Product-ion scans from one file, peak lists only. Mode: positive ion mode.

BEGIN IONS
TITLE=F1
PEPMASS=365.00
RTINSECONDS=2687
365.000 100
END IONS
